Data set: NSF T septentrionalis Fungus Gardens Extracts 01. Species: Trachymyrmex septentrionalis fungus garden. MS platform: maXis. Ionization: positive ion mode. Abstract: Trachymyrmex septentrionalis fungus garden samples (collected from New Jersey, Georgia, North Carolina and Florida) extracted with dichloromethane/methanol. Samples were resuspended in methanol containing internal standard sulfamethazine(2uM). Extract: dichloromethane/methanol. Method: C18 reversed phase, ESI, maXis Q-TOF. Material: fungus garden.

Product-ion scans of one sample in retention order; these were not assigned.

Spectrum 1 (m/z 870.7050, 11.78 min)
dominant, above 50% of base peak: [309.280 307.267]
intermediate, 10-50%: [593.280]
minor, below 10%: [633.105 534.290 260.184 441.348 271.236 575.274 310.286 596.272 361.194 593.325 308.261 591.879 701.456 726.455 470.110]

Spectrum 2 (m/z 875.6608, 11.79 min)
dominant, above 50% of base peak: [875.664]
minor, below 10%: [310.279 309.274 594.273 873.726 314.085 307.260 872.587 873.582 192.105 535.250 673.427 796.555 805.630 353.247 308.257 217.108 594.343]

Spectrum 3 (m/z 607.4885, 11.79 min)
dominant, above 50% of base peak: [271.115 215.050]
intermediate, 10-50%: [272.114 373.208 289.126]
minor, below 10%: [263.169 301.262 376.161 227.167 289.244 439.416 216.046 209.009 568.210 605.390 604.458 506.505]

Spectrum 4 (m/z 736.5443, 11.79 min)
dominant, above 50% of base peak: [719.518]
intermediate, 10-50%: [720.525 721.528 593.381 594.379 453.220 580.364 579.365 198.970 401.228]
minor, below 10%: [549.488 468.241 327.078 403.185 467.227 308.307 663.441 734.508]

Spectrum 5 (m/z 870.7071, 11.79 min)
dominant, above 50% of base peak: [309.282 307.266]
intermediate, 10-50%: [310.279 593.273]
minor, below 10%: [311.288 809.481 308.264 310.302 594.279 809.442 200.120 533.250 534.269 238.201 295.075 741.512 575.418 742.485]

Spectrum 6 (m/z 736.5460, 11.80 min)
dominant, above 50% of base peak: [719.524]
intermediate, 10-50%: [593.382 720.525 721.529 453.224 580.378 594.378 579.351]
minor, below 10%: [311.262 182.006 467.232 476.247 468.244 419.216 637.452 195.010 313.303 455.139]

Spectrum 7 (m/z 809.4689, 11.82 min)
dominant, above 50% of base peak: [809.470]
intermediate, 10-50%: [806.623]
minor, below 10%: [807.613 805.616 191.184 374.089 245.242 195.002 711.455 525.311 227.092 439.333 618.353 283.262 727.466 790.611 684.436 428.467]

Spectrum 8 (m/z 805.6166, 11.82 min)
dominant, above 50% of base peak: [805.613 787.488 683.430]
intermediate, 10-50%: [788.489 684.424 710.448 579.352 709.438 685.440 583.296]
minor, below 10%: [789.492 558.284 372.253 535.473 711.463 662.345 790.486 708.955]

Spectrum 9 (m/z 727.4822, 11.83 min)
dominant, above 50% of base peak: [727.483]
minor, below 10%: [195.003 707.504 580.364 685.429 559.473 537.486 706.511 535.478 724.485 311.296 581.364 217.133 181.170 710.690 557.531 207.145 454.222]

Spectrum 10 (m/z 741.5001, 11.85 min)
dominant, above 50% of base peak: [741.498]
intermediate, 10-50%: [195.003]
minor, below 10%: [720.516 549.491 433.232 551.508 198.978 739.453 299.255 721.546 475.251 347.216 255.216 323.243 594.383 286.109 365.366 550.496]

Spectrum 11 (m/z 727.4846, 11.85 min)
dominant, above 50% of base peak: [727.486]
minor, below 10%: [535.473 195.003 581.373 686.435 537.501 536.457 563.554 309.275 349.254 567.325 271.115 219.177 641.359 354.189 454.218 673.474 656.587]

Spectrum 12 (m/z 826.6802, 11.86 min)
dominant, above 50% of base peak: [309.278 307.263]
intermediate, 10-50%: [308.267 285.098 267.088]
minor, below 10%: [765.464 311.286 310.288 264.250 823.491 561.310 659.411 257.229 187.145 223.119 233.108 359.174 549.238]

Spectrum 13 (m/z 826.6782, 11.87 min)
dominant, above 50% of base peak: [309.277 307.265]
intermediate, 10-50%: [310.279 353.305 306.022]
minor, below 10%: [765.452 610.747 265.077 466.148 308.270 824.552 557.387 267.086 754.485 347.215 219.164 307.083 767.599]

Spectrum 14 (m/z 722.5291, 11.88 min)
dominant, above 50% of base peak: [705.502 579.357]
intermediate, 10-50%: [720.503 453.222 580.364 593.378 706.516 467.239 719.509 251.062 594.376 173.141 664.467 327.079 454.224 603.487 537.512 707.495]

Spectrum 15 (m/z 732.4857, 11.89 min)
dominant, above 50% of base peak: [719.518 195.005 537.488]
intermediate, 10-50%: [593.373 419.218 579.369 729.501 728.485 299.267 401.212 729.550 433.246 332.280 704.448 728.646 529.432 719.441 336.265]

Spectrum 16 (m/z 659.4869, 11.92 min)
dominant, above 50% of base peak: [591.498]
intermediate, 10-50%: [592.493 656.549 440.423 657.588 201.031 591.301]
minor, below 10%: [593.501 408.423 199.076 309.145 303.176 644.489 656.516 571.468 657.003 551.319]

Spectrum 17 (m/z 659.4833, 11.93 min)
dominant, above 50% of base peak: [591.495 592.497]
intermediate, 10-50%: [245.105 377.313 346.012 242.197 593.491 531.472]
minor, below 10%: [184.949 203.168 453.215 656.461 594.509 271.098 552.506 620.459 187.159 657.587]

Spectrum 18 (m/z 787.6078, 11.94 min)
dominant, above 50% of base peak: [787.613]
intermediate, 10-50%: [310.280]
minor, below 10%: [178.163 308.269 783.741 193.158 309.278 777.550 505.323 784.195 564.500 592.496 784.126 595.356 766.780 762.961 684.430 636.452]

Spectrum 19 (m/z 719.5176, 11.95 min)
dominant, above 50% of base peak: [719.522 593.377 591.498 195.004 327.073 579.367]
intermediate, 10-50%: [706.514 453.221 717.495 468.240 523.467 594.383 580.360 593.513 405.316 328.222 592.500 299.257]

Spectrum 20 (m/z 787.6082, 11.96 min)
dominant, above 50% of base peak: [787.608]
minor, below 10%: [310.281 786.000 783.869 583.318 309.353 684.431 228.176 683.455 184.073 683.416 557.277 235.041 470.397 299.085 307.268 785.130 690.946]

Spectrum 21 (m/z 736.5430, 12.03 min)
dominant, above 50% of base peak: [719.512 720.523]
intermediate, 10-50%: [593.374 579.358 549.488 721.521 594.377 453.219 580.364]
minor, below 10%: [220.176 734.501 198.979 196.009 195.006 468.243 251.054 551.497 722.541]

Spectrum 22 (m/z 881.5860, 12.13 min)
dominant, above 50% of base peak: [323.102 341.113]
intermediate, 10-50%: [284.051 198.053 266.043 248.031 305.090 168.066 324.099 342.111 753.474]
minor, below 10%: [206.019 291.077 327.091 551.504 349.080 306.035 199.056]

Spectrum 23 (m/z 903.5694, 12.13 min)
dominant, above 50% of base peak: [846.510 306.036]
intermediate, 10-50%: [847.516 903.566 765.464 767.474 766.478]
minor, below 10%: [307.036 848.522 901.554 430.911 563.462 766.532 226.953 198.972 564.474 362.919 363.089]

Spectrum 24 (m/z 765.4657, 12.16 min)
dominant, above 50% of base peak: [765.462 198.974]
intermediate, 10-50%: [423.183 195.005 535.477 577.509 218.913]
minor, below 10%: [302.977 575.504 298.874 526.195 576.514 489.856 609.388 500.194 300.201 303.087 499.242]

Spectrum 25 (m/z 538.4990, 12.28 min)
dominant, above 50% of base peak: [442.481 466.339 411.882 362.907 282.063 412.211 410.318 453.738 437.897 445.750 450.780 432.762 466.199 466.846 214.999 421.492 507.182 393.795]

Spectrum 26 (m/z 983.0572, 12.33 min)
dominant, above 50% of base peak: [922.000]
intermediate, 10-50%: [923.021 846.305 230.892 375.018 799.863 770.487 608.665 937.383 312.884 638.542 716.016 232.925 864.727 209.978 308.938 501.011 944.009]

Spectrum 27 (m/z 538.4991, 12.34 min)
dominant, above 50% of base peak: [403.772 324.881 344.371 331.191 456.421 452.252 382.778 452.462 250.939 428.236 464.232 353.875 467.733 439.294 445.090 455.747 510.771 395.738]

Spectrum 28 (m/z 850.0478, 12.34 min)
dominant, above 50% of base peak: [808.002]
intermediate, 10-50%: [626.713 232.929 582.168 809.012 810.015 753.607 712.032 768.647 461.829 739.115]
minor, below 10%: [263.854 683.245 702.595 732.716 244.911 280.894 300.900]

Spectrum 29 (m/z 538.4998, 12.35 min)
dominant, above 50% of base peak: [524.104 443.244 521.362 433.287 497.812 502.786 354.863 278.181 507.501 412.888 447.109 386.834 312.958 473.747 348.825 357.240 361.829 493.842]

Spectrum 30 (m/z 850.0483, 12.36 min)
dominant, above 50% of base peak: [808.008]
intermediate, 10-50%: [809.001 214.919 230.885 617.117 637.661 582.734]
minor, below 10%: [774.949 731.791 616.958 348.005 506.825 735.872 303.733 276.947 580.117 809.994 671.270]

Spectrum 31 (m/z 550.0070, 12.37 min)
dominant, above 50% of base peak: [353.260 428.120 423.461 412.264 417.285 424.187 453.958 481.212 500.083 405.240 479.707 441.732 480.986 370.883 424.473 448.892 325.160 439.722]

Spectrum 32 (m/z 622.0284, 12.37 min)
dominant, above 50% of base peak: [622.029]
intermediate, 10-50%: [540.005 440.433 494.693 192.862 299.179 225.040 429.479 443.219 601.811 289.913 290.933 378.900 249.932 472.193 488.752 329.690 300.766]

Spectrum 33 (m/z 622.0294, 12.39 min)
dominant, above 50% of base peak: [622.026]
intermediate, 10-50%: [418.781 378.787 367.858 570.374 400.944 289.954 434.768 310.847 173.953 354.859 450.761 329.961 399.737 457.985 539.999 247.930 524.355]

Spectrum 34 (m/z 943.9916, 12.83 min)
dominant, above 50% of base peak: [943.992]
minor, below 10%: [814.884 747.255 691.177 414.929 624.845 562.976 700.823 644.926 687.623 666.080 712.293 644.418 382.915 633.385 683.834 448.688 629.750]

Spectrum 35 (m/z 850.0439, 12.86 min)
dominant, above 50% of base peak: [808.005]
intermediate, 10-50%: [808.994 810.003 288.007]
minor, below 10%: [618.715 489.156 681.641 562.713 761.010 741.560 509.179 683.719 510.894 685.756 532.994 540.829 298.963 587.895]

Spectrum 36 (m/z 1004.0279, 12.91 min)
dominant, above 50% of base peak: [943.993]
intermediate, 10-50%: [710.153 634.767 361.185 774.722 542.892 853.283 945.011 785.669 757.697 904.929 784.912 794.752 784.834 785.369 946.028]
minor, below 10%: [686.831 749.984]

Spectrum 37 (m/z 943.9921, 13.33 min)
dominant, above 50% of base peak: [944.004]
intermediate, 10-50%: [769.681 436.455 396.982 748.715 479.000 401.448]
minor, below 10%: [619.743 870.764 614.030 713.711 720.711 750.149 630.922 870.104 922.071 753.067 689.835]

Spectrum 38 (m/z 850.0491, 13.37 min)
dominant, above 50% of base peak: [808.007]
intermediate, 10-50%: [808.999 185.043 567.311 536.218 575.069 731.833 661.646 635.976 414.867]
minor, below 10%: [374.784 559.751 312.908 648.097 808.114 730.808 298.974 797.598]

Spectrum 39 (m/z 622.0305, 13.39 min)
dominant, above 50% of base peak: [622.026]
intermediate, 10-50%: [539.997 311.946 558.011 354.966 416.964 460.393 334.906 463.682 541.018 226.916 290.037 455.991]
minor, below 10%: [545.109 347.937 398.816 419.939 415.981]

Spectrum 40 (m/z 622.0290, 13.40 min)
dominant, above 50% of base peak: [622.030]
intermediate, 10-50%: [508.993]
minor, below 10%: [539.995 607.474 477.985 411.958 277.958 394.868 340.868 472.922 380.707 331.946 517.129 602.012 415.003 308.974 533.797 359.049]

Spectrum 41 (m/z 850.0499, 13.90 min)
dominant, above 50% of base peak: [808.004]
intermediate, 10-50%: [808.996 303.224]
minor, below 10%: [795.959 314.947 591.823 460.987 663.067 695.992 624.618 448.102 372.019 513.800 557.908 520.975 701.695 679.104 733.531]

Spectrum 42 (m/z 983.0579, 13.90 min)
dominant, above 50% of base peak: [922.004]
intermediate, 10-50%: [923.002 817.567 766.659 684.867 688.692 699.969 412.028 605.791]
minor, below 10%: [386.911 526.975 293.209 727.816 703.671 801.971 824.722 341.013 669.673]

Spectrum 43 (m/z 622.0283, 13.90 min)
dominant, above 50% of base peak: [622.026]
intermediate, 10-50%: [540.003 478.022]
minor, below 10%: [558.020 393.981 458.956 480.483 368.865 227.982 331.943 307.019 446.999 350.921 431.948 333.820 357.222 332.995 401.886]

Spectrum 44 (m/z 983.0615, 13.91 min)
dominant, above 50% of base peak: [922.008]
intermediate, 10-50%: [923.013 278.018 944.986]
minor, below 10%: [726.754 924.002 502.809 849.669 874.551 506.934 765.552 562.590 788.020 652.721]
